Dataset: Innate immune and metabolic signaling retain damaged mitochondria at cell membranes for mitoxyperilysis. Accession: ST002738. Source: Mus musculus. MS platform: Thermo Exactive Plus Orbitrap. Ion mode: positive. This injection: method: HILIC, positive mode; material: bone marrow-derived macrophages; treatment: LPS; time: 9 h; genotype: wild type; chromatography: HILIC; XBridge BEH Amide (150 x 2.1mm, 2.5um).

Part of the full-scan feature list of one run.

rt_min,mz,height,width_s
14.19,321.0369,3.9e5,12
14.19,309.1258,3.8e5,59
14.19,222.0297,3.5e5,23
14.19,115.0538,3.2e5,11
14.19,133.1334,2.8e5,25
14.19,204.0687,2.6e5,37
14.19,74.9309,2.5e5,44
14.19,102.0994,2.4e5,61
14.19,716.0581,2.4e5,78
14.19,142.0322,2.1e5,16
14.23,72.0808,2.8e6,28
14.23,282.0263,2.7e6,16
14.23,107.0490,2.1e6,14
14.23,121.0777,2.0e6,14
14.23,167.0833,1.9e6,14
14.23,91.0540,1.5e6,11
14.23,77.0383,1.5e6,11
14.23,113.0537,1.3e6,7
14.23,393.0494,1.3e6,94
14.23,279.1365,1.3e6,9
14.23,236.0946,1.3e6,44
14.23,261.9745,1.2e6,14
14.23,299.0083,1.1e6,16
14.23,115.9574,9.8e5,47
14.23,190.0861,9.5e5,11
14.23,157.0760,8.4e5,16
14.23,110.0200,7.5e5,58
14.23,174.9532,7.4e5,54
14.23,395.0464,7.1e5,94
14.23,189.0576,6.9e5,23
14.23,239.2477,6.9e5,7
14.23,121.0646,6.6e5,11
14.23,176.0375,6.6e5,25
14.23,497.0589,6.5e5,85
14.23,147.0106,5.5e5,23
14.23,425.0565,5.4e5,9
14.23,165.0213,4.9e5,23
14.23,89.5067,4.7e5,35
14.23,199.0010,4.7e5,66
14.23,387.0837,4.4e5,11
14.23,128.0527,4.3e5,25
14.23,297.0078,4.0e5,16
14.23,250.0610,4.0e5,18
14.23,132.9839,4.0e5,35
14.23,158.1650,4.0e5,25
14.23,178.0159,3.7e5,16
14.23,254.9846,3.2e5,14
14.23,159.9699,2.9e5,35
14.23,103.9555,2.9e5,21
14.23,153.0755,2.8e5,16
14.23,158.9811,2.6e5,30
14.23,367.1319,2.5e5,25
14.23,206.0843,2.5e5,28
14.23,217.0268,2.5e5,11
14.23,251.0450,2.5e5,28
14.23,164.1390,2.5e5,49
14.23,115.1229,2.4e5,44
14.23,263.0318,2.4e5,14
14.23,554.0552,2.3e5,50
14.23,145.1698,2.2e5,32
14.23,104.0617,2.2e5,9
14.23,74.0235,2.1e5,11
14.27,177.0433,2.7e6,21
14.27,120.0461,1.2e6,11
14.27,93.0698,1.0e6,14
14.27,814.9816,1.0e6,21
14.27,119.0729,9.7e5,11
14.27,203.0813,8.0e5,11
14.27,120.1157,7.5e5,16
14.27,79.0541,6.4e5,14
14.27,166.1432,6.2e5,14
14.27,423.0605,5.9e5,11
14.27,301.0044,5.8e5,14
14.27,800.9657,5.6e5,16
14.27,105.0698,5.4e5,14
14.27,148.0755,4.9e5,14
14.27,329.1584,3.8e5,323
14.27,813.9738,3.4e5,16
14.27,271.2050,3.0e5,54
14.27,190.0530,3.0e5,25
14.27,120.0934,2.5e5,9
14.27,285.2416,2.5e5,108
14.27,166.0617,2.5e5,9
14.27,196.9094,2.4e5,25
14.27,269.0947,2.4e5,18
14.27,65.0385,2.3e5,9
14.27,89.1072,2.3e5,30
14.27,337.1416,2.3e5,32
14.27,168.9604,2.3e5,47
14.27,135.9272,2.1e5,54
14.31,268.1034,2.3e6,9
14.31,136.0617,1.5e6,30
14.31,134.1174,9.1e5,11
14.31,841.9399,4.9e5,18
14.31,828.9326,4.8e5,16
14.31,389.0762,4.4e5,16
14.31,239.1055,3.4e5,18
14.31,182.0671,2.9e5,18
14.31,139.9878,2.6e5,68
14.34,149.0232,4.4e5,385
